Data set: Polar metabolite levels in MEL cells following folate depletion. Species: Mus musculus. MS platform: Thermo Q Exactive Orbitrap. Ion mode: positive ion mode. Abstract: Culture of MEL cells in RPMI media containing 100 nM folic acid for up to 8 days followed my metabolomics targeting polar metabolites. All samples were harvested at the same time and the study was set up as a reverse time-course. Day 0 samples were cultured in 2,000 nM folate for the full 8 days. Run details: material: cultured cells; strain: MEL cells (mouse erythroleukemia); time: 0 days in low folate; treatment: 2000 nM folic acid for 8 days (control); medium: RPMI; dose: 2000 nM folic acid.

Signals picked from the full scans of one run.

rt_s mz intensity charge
703 489.979 6.7e4 -
703 83.060 5.6e4 -
704 489.965 2.9e5 1
705 128.953 9.8e4 -
705 126.055 7.5e4 -
705 170.117 6.6e4 -
705 340.080 6.1e4 -
705 163.133 5.8e4 -
707 180.087 5.4e5 -
707 162.076 3.3e5 -
707 89.107 1.4e5 -
707 388.030 1.2e5 -
707 290.098 9.4e4 -
707 112.050 8.8e4 -
709 330.073 1.2e5 -
711 371.265 1.2e5 -
712 407.086 5.5e5 1
712 234.077 2.8e5 -
712 257.153 1.6e5 -
712 399.144 1.6e5 -
712 657.123 1.5e5 -
712 250.051 1.5e5 -
712 277.199 1.1e5 -
712 150.979 7.0e4 -
712 673.090 6.5e4 -
712 671.074 5.7e4 -
712 129.139 5.6e4 -
713 310.086 2.0e5 -
714 619.166 6.5e5 1
714 454.097 5.5e5 1
714 651.108 2.8e5 1
714 157.170 2.1e5 -
714 238.038 2.0e5 -
714 308.082 1.9e5 -
714 638.144 1.8e5 -
714 168.989 1.8e5 -
714 245.233 1.6e5 -
714 484.116 1.3e5 -
714 669.078 1.0e5 -
714 227.175 6.7e4 -
715 308.584 3.7e5 2
715 326.056 1.0e5 2
717 262.050 3.2e5 -
718 259.092 1.5e5 -
719 590.089 4.3e5 1
724 506.959 4.9e5 -
724 499.002 3.3e5 1
724 259.021 2.2e5 -
724 245.076 2.0e5 -
724 277.031 1.0e5 -
724 544.903 8.5e4 -
724 528.926 7.0e4 -
724 380.075 6.5e4 -
724 585.931 6.1e4 -
724 466.013 6.0e4 -
724 520.970 5.7e4 -
724 188.092 5.6e4 -
725 547.971 5.3e5 1
725 523.971 3.4e5 1
725 522.922 2.2e5 1
725 524.955 1.7e5 1
725 540.933 1.1e5 1
725 528.940 7.5e4 -
725 344.206 7.3e4 -
726 563.948 6.4e5 1
726 405.009 2.5e5 1
726 325.043 1.1e5 -
726 537.898 7.1e4 -
726 578.924 7.1e4 -
727 422.035 4.9e5 1
728 417.969 3.2e5 1
728 416.985 2.3e5 -
728 243.026 1.9e5 -
728 97.029 1.2e5 -
728 97.027 1.1e5 -
728 225.016 1.1e5 -
728 253.102 7.3e4 -
728 434.996 6.1e4 -
728 140.997 6.0e4 -
731 824.971 1.1e5 -
731 127.039 8.1e4 -
731 250.075 7.6e4 -
732 324.996 8.9e4 -
733 384.403 1.8e5 -
733 419.976 1.4e5 -
733 400.970 1.2e5 -
733 340.019 9.7e4 -
733 680.998 9.1e4 -
733 177.039 8.7e4 -
733 292.982 7.8e4 -
734 310.008 2.4e5 -
735 362.985 4.6e5 1
735 702.980 6.6e4 -
736 323.996 2.4e5 -
736 358.029 1.1e5 -
736 384.967 9.2e4 -
736 482.934 7.1e4 -
738 210.061 5.0e5 -
738 256.030 3.4e5 1
738 297.056 2.7e5 1
738 272.007 2.3e5 1
738 313.034 1.1e5 -
738 218.974 1.0e5 -
738 230.990 1.0e5 -
738 142.938 9.7e4 -
738 274.040 7.7e4 -
738 193.034 6.4e4 -
738 260.001 5.9e4 -
740 364.202 1.1e5 2
742 284.196 5.7e5 -
742 371.013 4.2e5 1
742 158.117 7.2e4 -
742 238.180 6.1e4 -
742 392.995 6.1e4 -
743 505.960 5.5e5 -
743 353.003 4.2e5 1
743 384.077 1.0e5 1
743 522.988 9.3e4 1
745 521.938 2.9e5 1
745 505.975 1.9e5 -
745 236.998 1.0e5 -
745 112.051 9.9e4 -
745 507.962 8.7e4 -
745 562.964 7.4e4 -
747 404.025 3.3e5 1
747 543.920 8.5e4 -
747 214.647 7.7e4 -
749 276.195 5.7e5 -
749 606.084 5.0e5 1
749 202.180 4.5e5 -
749 128.107 4.0e5 -
749 339.264 3.0e5 -
749 151.096 1.0e5 -
749 628.066 6.4e4 -
752 744.862 9.1e4 -
754 185.128 1.5e5 2
756 133.097 7.2e5 -
756 369.249 6.4e5 1
756 115.087 2.8e5 -
756 744.587 1.3e5 -
756 744.771 1.2e5 -
756 401.024 8.4e4 -
756 70.065 6.6e4 -
756 383.014 6.5e4 -
758 399.144 5.8e4 -
759 172.133 3.7e5 -
759 202.647 1.6e5 2
759 744.679 1.4e5 -
759 205.086 5.6e4 -
761 407.985 1.1e5 -
761 404.286 7.1e4 -
761 744.498 6.2e4 -
763 358.253 1.0e5 -
765 424.102 6.8e4 1
766 179.128 1.4e5 -
766 129.139 6.0e4 -
768 357.249 5.7e5 -
768 202.921 5.6e4 -
769 275.207 5.8e4 -
770 189.135 1.9e5 -
770 245.233 1.2e5 -
770 330.073 5.6e4 -
773 144.102 5.1e5 -
773 390.959 7.4e4 -
775 243.157 2.1e5 2
775 988.879 9.8e4 -
775 988.585 9.2e4 -
775 933.610 6.2e4 -
776 340.063 2.9e5 1
777 526.997 3.8e5 1
777 328.057 2.6e5 1
777 548.965 7.4e4 -
777 933.665 6.9e4 -
779 309.079 6.6e4 -
780 127.061 1.0e5 -
780 988.763 8.0e4 -
782 561.944 6.4e5 1
782 545.966 3.4e5 1
782 372.035 1.7e5 -
782 170.096 1.5e5 -
782 988.645 9.3e4 -
782 247.165 9.1e4 -
782 988.467 7.0e4 -
782 545.980 3.0e5 1
782 262.050 7.1e4 -
784 147.076 6.5e5 -
784 563.977 3.5e5 1
784 583.926 1.9e5 -
784 258.110 1.8e5 -
784 586.994 1.3e5 1
784 562.993 9.9e4 -
784 567.961 6.7e4 -
784 182.024 6.3e4 -
784 442.085 5.7e4 -
785 152.057 1.4e5 -
787 598.068 1.9e5 -
787 364.065 9.2e4 -
788 444.031 3.5e5 1
788 405.009 2.0e5 1
791 779.245 5.9e4 -
796 477.063 1.2e5 -
797 102.128 2.4e5 -
797 857.369 1.7e5 -
797 952.520 7.6e4 -
799 857.269 1.4e5 -
799 612.766 6.3e4 -
799 203.183 5.6e4 -
800 659.748 9.9e4 -
802 714.559 8.0e5 3
802 714.475 5.8e5 3
802 779.700 4.1e5 -
802 779.518 3.8e5 -
802 154.044 3.1e5 -
802 779.791 3.1e5 -
802 779.882 1.9e5 -
802 247.093 1.4e5 -
802 659.901 1.0e5 -
802 780.063 9.2e4 -
802 952.630 8.5e4 -
802 217.191 7.6e4 -
802 142.948 6.4e4 -
802 709.889 6.3e4 -
802 715.309 5.8e4 -
803 714.976 3.9e5 -
803 167.154 3.3e5 1
803 779.336 2.2e5 -
803 857.470 1.9e5 -
803 779.973 1.6e5 -
803 659.825 1.4e5 -
803 659.979 8.4e4 -
805 779.609 4.3e5 -
805 659.670 1.3e5 -
811 857.669 1.2e5 -
811 272.112 9.7e4 -
812 255.097 7.1e5 1
812 715.060 3.3e5 -
812 714.391 3.1e5 -
812 715.143 1.5e5 -
812 149.013 9.6e4 -
812 715.226 8.8e4 -
812 216.632 8.7e4 -
812 150.112 8.6e4 -
812 755.900 8.3e4 -
812 709.721 6.6e4 -
814 290.123 2.8e5 -
814 143.154 2.6e5 -
814 857.168 1.1e5 -
814 857.767 7.8e4 -
814 258.110 7.0e4 -
814 991.993 6.1e4 -
817 779.427 3.7e5 -
817 171.186 1.3e5 -
817 952.744 7.2e4 -
817 257.153 7.0e4 -
817 539.993 7.0e4 -
817 464.373 5.7e4 -
818 141.139 2.8e5 -
818 991.617 1.5e5 -
818 835.311 1.1e5 -
818 779.244 9.8e4 -
818 136.022 7.2e4 -
818 952.631 6.3e4 -
820 991.679 1.8e5 -
820 857.570 1.7e5 -
820 793.593 1.2e5 -
820 881.605 1.1e5 -
820 116.107 6.1e4 -
821 933.345 1.7e5 -
821 991.492 5.6e4 -
823 933.463 2.6e5 -
823 991.551 1.1e5 -
824 130.086 2.6e5 -
824 212.212 2.4e5 -
824 154.124 1.9e5 -
824 933.522 1.6e5 -
824 715.228 6.1e4 -
826 933.581 1.3e5 -
826 991.805 1.1e5 -
826 991.427 9.4e4 -
827 933.641 1.1e5 -
827 90.095 9.7e4 -
827 128.071 8.8e4 -
827 199.091 7.6e4 -
827 135.088 5.8e4 -
828 933.405 2.3e5 -
828 218.186 1.1e5 -
828 793.394 9.1e4 -
828 933.169 8.0e4 -
830 835.257 7.7e4 -
831 835.363 1.1e5 -
833 793.644 1.2e5 -
834 74.098 6.2e4 -
834 793.594 6.0e4 -
836 184.181 5.5e5 -
836 933.287 1.4e5 -
836 558.003 7.3e4 -
836 185.165 6.8e4 -
836 835.417 6.1e4 -
837 991.743 1.2e5 -
837 144.927 7.7e4 -
837 87.092 7.2e4 -
837 793.495 6.1e4 -
839 289.248 1.0e5 -
839 197.017 7.6e4 -
840 156.149 9.0e4 -
840 198.001 6.8e4 -
843 933.461 1.1e5 -
845 835.152 1.1e5 -
845 857.267 9.0e4 -
845 153.051 6.2e4 -
846 186.196 2.0e5 -
846 202.921 8.4e4 -
846 145.170 7.4e4 -
846 779.245 7.4e4 -
846 159.168 6.3e4 -
848 175.126 2.7e5 -
848 835.256 8.8e4 -
848 112.112 7.4e4 -
849 159.149 2.1e5 -
849 100.112 7.7e4 -
849 117.139 7.3e4 -
851 210.196 2.9e5 1
852 138.105 1.8e5 -
852 933.402 1.2e5 -
854 276.074 5.8e4 -
855 70.065 4.0e5 -
855 779.425 2.0e5 -
855 179.090 8.2e4 -
855 319.030 6.9e4 -
855 286.212 5.6e4 -
857 112.087 4.4e5 -
857 129.113 2.0e5 -
857 175.059 1.9e5 -
857 131.101 1.3e5 -
857 253.096 1.1e5 -
857 175.137 1.0e5 -
857 246.133 6.8e4 -
857 91.743 6.0e4 -
858 219.109 4.6e5 -
858 219.083 4.3e5 -
858 116.071 3.4e5 -
858 350.234 1.2e5 1
858 558.986 8.8e4 -
858 292.197 7.0e4 -
858 437.345 6.3e4 -
858 235.098 6.1e4 -
858 415.176 6.1e4 -
860 70.065 4.8e5 -
860 245.233 3.3e5 -
860 371.212 3.3e5 1
860 213.075 1.3e5 -
860 157.108 1.1e5 -
860 207.109 1.0e5 -
860 74.024 8.3e4 -
860 235.048 6.9e4 -
860 539.993 6.7e4 -
860 185.135 6.5e4 -
860 253.058 6.3e4 -
860 391.052 5.8e4 -
860 387.210 5.8e4 -
860 195.088 5.8e4 -
861 173.103 4.5e5 -
861 138.105 3.7e5 -
861 129.113 2.0e5 -
861 393.194 1.4e5 1
861 235.057 7.8e4 -
861 114.055 7.2e4 -
861 409.158 6.4e4 -
863 145.108 3.3e5 -
863 174.088 2.6e5 -
863 254.092 2.5e5 -
863 146.092 1.8e5 -
863 359.238 1.7e5 -
863 175.132 1.7e5 -
863 148.108 1.1e5 -
863 198.104 8.9e4 -
863 257.152 8.2e4 -
863 241.065 8.2e4 -
863 145.170 7.9e4 -
863 231.076 5.6e4 -
864 184.124 5.3e5 -
864 386.206 4.2e5 -
864 184.130 1.4e5 -
864 177.119 1.2e5 -
864 213.066 8.5e4 -
864 715.059 8.0e4 -
864 91.743 7.7e4 -
864 116.107 7.6e4 -
865 177.123 4.0e5 -
865 160.181 7.2e4 -
865 582.272 6.5e4 -
867 175.112 7.2e5 -
867 175.127 6.6e5 -
867 158.092 4.7e5 -
867 428.036 1.2e5 -
867 136.103 1.1e5 -
867 779.608 9.4e4 -
867 128.101 7.6e4 -
867 340.268 6.8e4 -
867 257.153 6.4e4 -
